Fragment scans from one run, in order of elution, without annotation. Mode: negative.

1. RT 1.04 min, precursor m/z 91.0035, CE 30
- (44.9981 100)

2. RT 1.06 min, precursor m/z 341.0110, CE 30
- (68.9960 12)
- (80.9646 9)
- (96.9601 13)
- (105.9975 10)
- (112.9369 100)
- (112.9854 73)
- (117.0186 10)
- (152.8948 9)
- (160.8415 10)
- (259.0392 23)
- (341.0084 11)

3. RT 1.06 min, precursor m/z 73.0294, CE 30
- (44.9981 1)
- (73.0294 100)

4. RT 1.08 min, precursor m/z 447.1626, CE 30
- (92.9834 4)
- (150.0414 12)
- (180.0163 4)
- (180.0671 5)
- (219.0788 3)
- (266.0518 3)
- (266.0889 100)

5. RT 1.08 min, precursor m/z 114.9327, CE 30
- (59.0136 2)
- (71.0137 52)
- (71.0501 3)
- (81.9531 1)
- (114.9328 100)

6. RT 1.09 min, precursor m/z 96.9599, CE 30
- (96.9599 100)

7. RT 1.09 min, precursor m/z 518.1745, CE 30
- (135.0310 7)
- (150.0419 9)
- (251.0782 99)
- (252.0787 1)
- (266.0889 100)

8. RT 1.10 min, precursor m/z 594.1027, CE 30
- (432.1727 1)
- (514.1456 100)
- (515.1492 3)

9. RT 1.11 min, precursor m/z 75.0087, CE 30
- (72.9930 1)
- (75.0086 100)

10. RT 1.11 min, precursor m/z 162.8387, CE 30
- (44.9981 1)
- (59.0138 1)
- (80.9653 1)
- (85.0292 1)
- (89.0244 1)
- (91.0552 2)
- (119.0497 1)
- (134.0245 3)
- (162.8388 100)

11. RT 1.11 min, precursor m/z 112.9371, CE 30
- (44.9981 2)
- (68.9957 1)
- (79.9572 1)
- (85.0293 1)
- (112.9370 100)

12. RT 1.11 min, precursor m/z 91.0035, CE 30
- (44.9981 100)

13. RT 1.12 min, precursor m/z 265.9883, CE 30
- (92.9199 1)
- (133.0154 1)
- (134.8939 3)
- (150.0417 100)
- (151.0255 3)
- (175.9933 1)
- (176.0571 9)
- (219.9828 48)
- (221.9988 1)
- (237.9932 8)

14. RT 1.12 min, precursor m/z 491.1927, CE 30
- (89.9409 3)
- (174.9562 2)
- (185.0150 8)
- (187.0297 17)
- (230.9965 1)
- (231.0193 100)
- (231.0490 4)
- (232.0231 2)
- (260.0445 6)
- (270.1051 5)
- (288.1197 6)
- (299.0818 5)
- (314.0926 10)
- (316.1084 100)
- (317.1116 3)
- (433.2613 13)
- (461.9091 2)

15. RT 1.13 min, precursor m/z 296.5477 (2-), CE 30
- (79.9575 19)
- (80.9651 100)
- (96.9601 6)
- (112.9371 43)
- (114.0557 3)
- (116.0173 22)
- (135.4983 3)
- (167.8642 10)
- (171.0597 14)
- (183.0774 4)
- (205.0640 5)
- (216.8902 9)
- (217.0647 32)
- (218.5697 8)
- (227.0515 17)
- (233.0606 13)
- (233.5759 6)
- (234.0772 3)
- (235.0836 4)
- (235.5649 7)
- (239.5754 38)
- (240.0770 6)
- (253.0747 3)
- (256.5699 19)
- (296.5478 71)
- (315.1505 5)
- (366.2151 4)
- (369.1262 32)
- (395.1051 15)
- (398.1890 5)
- (432.1737 6)
- (455.1097 3)
- (480.1575 26)
- (481.1581 4)
- (512.1327 10)
- (513.1324 3)

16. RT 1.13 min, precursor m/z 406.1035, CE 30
- (111.1162 3)
- (145.9312 12)
- (174.9565 7)
- (185.0150 8)
- (187.0300 15)
- (225.7745 3)
- (231.0195 100)
- (231.0487 5)
- (260.0452 4)
- (270.1010 3)
- (290.3365 2)
- (314.0905 3)
- (326.0831 3)
- (393.9189 3)

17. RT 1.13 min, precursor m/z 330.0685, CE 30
- (61.9883 100)
- (79.9574 2)
- (80.9653 2)
- (154.1025 1)
- (233.0387 3)
- (250.0360 3)
- (251.0500 2)

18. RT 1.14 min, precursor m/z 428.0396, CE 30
- (105.9176 2)
- (112.9370 3)
- (128.0351 4)
- (137.8584 2)
- (143.0461 7)
- (160.0073 5)
- (167.8641 100)
- (168.8720 3)
- (170.0459 3)
- (175.0185 3)
- (185.8746 5)
- (211.8538 13)
- (227.0662 3)
- (231.0191 2)
- (239.0667 6)
- (239.9039 2)
- (252.9531 70)
- (252.9867 2)
- (266.8795 2)
- (296.0886 15)
- (296.9421 17)
- (296.9980 5)
- (314.0987 17)
- (330.0753 5)
- (346.0695 5)
- (348.0856 72)
- (423.3073 2)
- (428.0456 3)

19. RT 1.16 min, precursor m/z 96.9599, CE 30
- (78.9590 1)
- (96.9599 100)

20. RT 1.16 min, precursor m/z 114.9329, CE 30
- (59.0137 2)
- (71.0137 5)
- (71.0501 3)
- (81.9529 1)
- (114.9328 100)

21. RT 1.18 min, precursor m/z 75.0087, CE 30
- (72.9931 2)
- (75.0086 100)

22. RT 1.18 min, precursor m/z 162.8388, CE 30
- (59.0138 2)
- (74.0323 1)
- (79.9570 1)
- (91.0552 1)
- (119.0506 1)
- (162.8388 100)

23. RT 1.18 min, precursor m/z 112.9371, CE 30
- (44.9981 3)
- (68.9957 1)
- (79.9573 1)
- (85.0293 1)
- (112.9370 100)

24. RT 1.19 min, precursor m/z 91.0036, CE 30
- (44.9981 100)

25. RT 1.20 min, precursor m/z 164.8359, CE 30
- (49.0729 1)
- (59.0872 2)
- (79.9572 4)
- (80.9651 26)
- (96.9600 10)
- (147.0451 8)
- (164.8358 100)

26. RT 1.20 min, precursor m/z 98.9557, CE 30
- (55.0189 6)
- (71.0138 1)
- (72.9934 1)
- (82.8912 1)
- (98.9559 100)

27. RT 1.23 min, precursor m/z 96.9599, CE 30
- (96.9599 100)

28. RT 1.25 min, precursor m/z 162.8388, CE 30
- (59.0136 1)
- (79.9573 1)
- (91.0551 1)
- (119.0498 1)
- (162.8388 100)

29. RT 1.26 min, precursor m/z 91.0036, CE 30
- (44.9981 100)

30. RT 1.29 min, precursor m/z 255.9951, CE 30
- (95.8620 10)
- (130.0330 26)
- (134.8940 12)
- (155.9791 55)
- (175.8707 21)
- (176.0380 68)
- (183.8320 12)
- (192.0334 34)
- (212.0040 16)
- (219.8455 100)
- (219.9834 53)
- (255.9960 21)

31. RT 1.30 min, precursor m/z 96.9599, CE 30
- (78.9588 1)
- (96.9599 100)

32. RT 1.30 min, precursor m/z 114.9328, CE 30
- (40.0675 1)
- (59.0138 4)
- (71.0138 2)
- (71.0502 3)
- (105.0812 1)
- (114.9328 100)

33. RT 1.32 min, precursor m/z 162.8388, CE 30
- (59.0138 1)
- (91.0553 1)
- (119.0503 1)
- (162.8388 100)

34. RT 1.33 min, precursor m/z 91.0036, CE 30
- (44.9981 100)

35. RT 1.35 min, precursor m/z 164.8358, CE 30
- (78.9859 1)
- (79.9574 2)
- (80.9652 4)
- (92.1246 1)
- (93.0345 12)
- (96.9603 7)
- (121.0292 2)
- (147.0453 7)
- (164.8359 100)

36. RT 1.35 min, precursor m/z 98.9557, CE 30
- (55.0188 7)
- (71.0140 1)
- (72.9929 1)
- (98.9559 100)

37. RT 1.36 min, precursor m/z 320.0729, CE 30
- (61.9883 100)
- (144.9597 10)
- (192.1634 8)
- (198.8085 8)

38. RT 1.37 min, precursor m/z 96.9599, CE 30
- (78.9588 1)
- (96.9599 100)

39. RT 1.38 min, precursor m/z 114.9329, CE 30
- (41.9984 1)
- (59.0137 4)
- (71.0135 1)
- (71.0500 4)
- (114.9328 100)

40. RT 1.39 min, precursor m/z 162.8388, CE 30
- (44.9980 1)
- (79.9571 1)
- (85.0296 1)
- (91.0548 1)
- (119.0496 1)
- (162.8388 100)

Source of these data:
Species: Mus musculus
MS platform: Thermo Orbitrap Exploris 120
This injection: extract: 80% methanol-water; dose: 12 mg/kg; treatment: sodium fluoride (gavage); material: ileal contents; strain: C57BL/6J; time: 8 weeks
Study: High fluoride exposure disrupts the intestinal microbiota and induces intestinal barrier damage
